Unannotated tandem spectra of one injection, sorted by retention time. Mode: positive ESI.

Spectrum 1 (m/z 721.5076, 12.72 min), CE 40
[mz = 59.0613 i = 999 / mz = 301.7920 i = 32]

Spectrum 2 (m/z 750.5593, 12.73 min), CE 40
[mz = 88.1129 i = 999]

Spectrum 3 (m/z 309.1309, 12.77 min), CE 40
[mz = 59.0501 i = 132 / mz = 301.7842 i = 81 / mz = 301.8184 i = 77 / mz = 309.1310 i = 999]

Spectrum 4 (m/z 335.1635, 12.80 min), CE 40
[mz = 181.1770 i = 544 / mz = 301.7893 i = 999 / mz = 302.9486 i = 504]

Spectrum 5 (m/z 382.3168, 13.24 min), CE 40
[mz = 54.5587 i = 994 / mz = 60.1459 i = 910 / mz = 89.2348 i = 978 / mz = 114.6399 i = 890 / mz = 129.6083 i = 886 / mz = 148.7729 i = 881 / mz = 248.3019 i = 891 / mz = 301.7776 i = 989 / mz = 342.7130 i = 999]

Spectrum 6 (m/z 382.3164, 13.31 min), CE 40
[mz = 59.5632 i = 884 / mz = 67.3196 i = 779 / mz = 90.2905 i = 835 / mz = 301.7793 i = 999 / mz = 303.8519 i = 879]

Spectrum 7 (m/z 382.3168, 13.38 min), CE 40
[mz = 103.0759 i = 999 / mz = 186.7972 i = 730 / mz = 301.7993 i = 852 / mz = 310.8805 i = 637 / mz = 330.3549 i = 740]

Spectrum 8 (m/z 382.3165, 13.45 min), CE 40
[mz = 51.3429 i = 504 / mz = 103.0762 i = 639 / mz = 131.6374 i = 577 / mz = 301.7866 i = 999]

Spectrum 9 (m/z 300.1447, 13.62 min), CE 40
[mz = 89.0604 i = 23 / mz = 93.0578 i = 67 / mz = 106.0658 i = 457 / mz = 218.8103 i = 20 / mz = 300.1451 i = 999]

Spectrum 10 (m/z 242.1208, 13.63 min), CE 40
[mz = 93.0581 i = 65 / mz = 106.0658 i = 660 / mz = 196.0798 i = 36 / mz = 214.0895 i = 49 / mz = 242.1210 i = 999]

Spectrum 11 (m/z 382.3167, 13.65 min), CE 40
[mz = 59.0499 i = 571 / mz = 72.0705 i = 707 / mz = 103.0758 i = 999 / mz = 240.9027 i = 550 / mz = 301.8012 i = 935 / mz = 315.2985 i = 742]

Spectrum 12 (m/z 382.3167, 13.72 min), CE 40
[mz = 86.1572 i = 599 / mz = 103.0768 i = 999 / mz = 109.2993 i = 579 / mz = 255.0938 i = 623 / mz = 301.8031 i = 766]

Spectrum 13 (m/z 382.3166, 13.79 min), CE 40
[mz = 51.0197 i = 810 / mz = 69.0123 i = 606 / mz = 74.9094 i = 642 / mz = 198.0034 i = 781 / mz = 204.8685 i = 743 / mz = 228.2569 i = 730 / mz = 273.7881 i = 685 / mz = 301.7702 i = 623 / mz = 301.8066 i = 999 / mz = 341.9658 i = 739 / mz = 358.8952 i = 673]

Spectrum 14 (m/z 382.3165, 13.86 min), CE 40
[mz = 72.6973 i = 438 / mz = 102.5417 i = 435 / mz = 103.0762 i = 837 / mz = 301.7992 i = 999]

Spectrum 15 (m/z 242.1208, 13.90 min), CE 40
[mz = 106.0658 i = 605 / mz = 171.9384 i = 32 / mz = 214.0889 i = 64 / mz = 219.0539 i = 32 / mz = 242.1209 i = 999]

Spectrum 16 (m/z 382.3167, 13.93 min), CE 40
[mz = 78.9593 i = 726 / mz = 103.0762 i = 999 / mz = 190.8497 i = 872 / mz = 301.7854 i = 733]

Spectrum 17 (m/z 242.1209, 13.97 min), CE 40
[mz = 93.0580 i = 33 / mz = 106.0659 i = 621 / mz = 168.0477 i = 51 / mz = 214.0901 i = 38 / mz = 242.1209 i = 999]

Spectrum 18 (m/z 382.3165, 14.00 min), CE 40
[mz = 72.0825 i = 450 / mz = 103.0757 i = 999 / mz = 185.8224 i = 584 / mz = 255.9754 i = 442 / mz = 301.8069 i = 607 / mz = 310.0029 i = 459]

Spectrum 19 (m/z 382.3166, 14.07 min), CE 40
[mz = 100.8524 i = 457 / mz = 220.1173 i = 485 / mz = 301.7758 i = 999 / mz = 301.8117 i = 797]

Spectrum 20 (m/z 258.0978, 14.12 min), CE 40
[mz = 93.0580 i = 92 / mz = 106.0657 i = 426 / mz = 123.0099 i = 45 / mz = 240.0885 i = 71 / mz = 258.0970 i = 999]

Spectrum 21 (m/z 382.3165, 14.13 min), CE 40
[mz = 53.9144 i = 364 / mz = 60.0914 i = 381 / mz = 66.0883 i = 360 / mz = 103.0763 i = 647 / mz = 301.7969 i = 999]

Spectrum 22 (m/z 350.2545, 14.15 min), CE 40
[mz = 50.0156 i = 132 / mz = 87.0630 i = 166 / mz = 105.0737 i = 709 / mz = 107.0531 i = 200 / mz = 115.0943 i = 259 / mz = 133.1049 i = 709 / mz = 135.0844 i = 188 / mz = 143.0904 i = 169 / mz = 150.0883 i = 128 / mz = 171.1205 i = 999 / mz = 218.1570 i = 281 / mz = 234.2380 i = 152 / mz = 299.8768 i = 129 / mz = 301.8034 i = 257 / mz = 342.9839 i = 140 / mz = 350.2543 i = 431]

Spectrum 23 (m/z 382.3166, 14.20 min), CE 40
[mz = 59.0502 i = 999 / mz = 103.0761 i = 910 / mz = 124.1511 i = 598 / mz = 301.7835 i = 857]

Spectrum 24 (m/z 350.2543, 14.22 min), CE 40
[mz = 52.0327 i = 125 / mz = 90.9777 i = 155 / mz = 105.0738 i = 999 / mz = 115.0947 i = 144 / mz = 133.1053 i = 447 / mz = 143.0901 i = 207 / mz = 171.1203 i = 894 / mz = 218.1577 i = 174 / mz = 301.8044 i = 194 / mz = 350.2566 i = 289]

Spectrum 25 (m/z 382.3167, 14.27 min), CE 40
[mz = 103.0762 i = 873 / mz = 104.0745 i = 441 / mz = 246.7208 i = 422 / mz = 301.7930 i = 999]

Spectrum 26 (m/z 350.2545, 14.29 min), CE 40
[mz = 56.0503 i = 131 / mz = 56.8920 i = 134 / mz = 57.9122 i = 154 / mz = 90.9781 i = 139 / mz = 105.0734 i = 763 / mz = 107.0531 i = 161 / mz = 133.1050 i = 747 / mz = 143.0883 i = 165 / mz = 156.1212 i = 212 / mz = 171.1198 i = 999 / mz = 218.1587 i = 212 / mz = 227.2640 i = 154 / mz = 301.8008 i = 308 / mz = 350.2549 i = 349]

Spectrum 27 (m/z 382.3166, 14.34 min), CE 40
[mz = 103.0764 i = 999 / mz = 244.2078 i = 394 / mz = 315.9514 i = 348 / mz = 358.3522 i = 389 / mz = 382.3175 i = 474]

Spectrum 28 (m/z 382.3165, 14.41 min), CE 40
[mz = 86.0245 i = 500 / mz = 103.0764 i = 999 / mz = 169.2116 i = 362 / mz = 195.9550 i = 388 / mz = 301.8053 i = 404]

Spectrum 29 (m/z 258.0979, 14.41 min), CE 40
[mz = 93.0583 i = 110 / mz = 106.0657 i = 467 / mz = 186.0595 i = 89 / mz = 240.0886 i = 84 / mz = 258.0968 i = 999]

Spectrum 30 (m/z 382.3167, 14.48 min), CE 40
[mz = 102.1284 i = 453 / mz = 103.0761 i = 999 / mz = 149.9270 i = 446 / mz = 166.0952 i = 568 / mz = 184.8259 i = 476 / mz = 254.2964 i = 448 / mz = 301.8092 i = 797]

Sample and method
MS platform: Thermo Q Exactive HF hybrid Orbitrap
Run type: blank
Title: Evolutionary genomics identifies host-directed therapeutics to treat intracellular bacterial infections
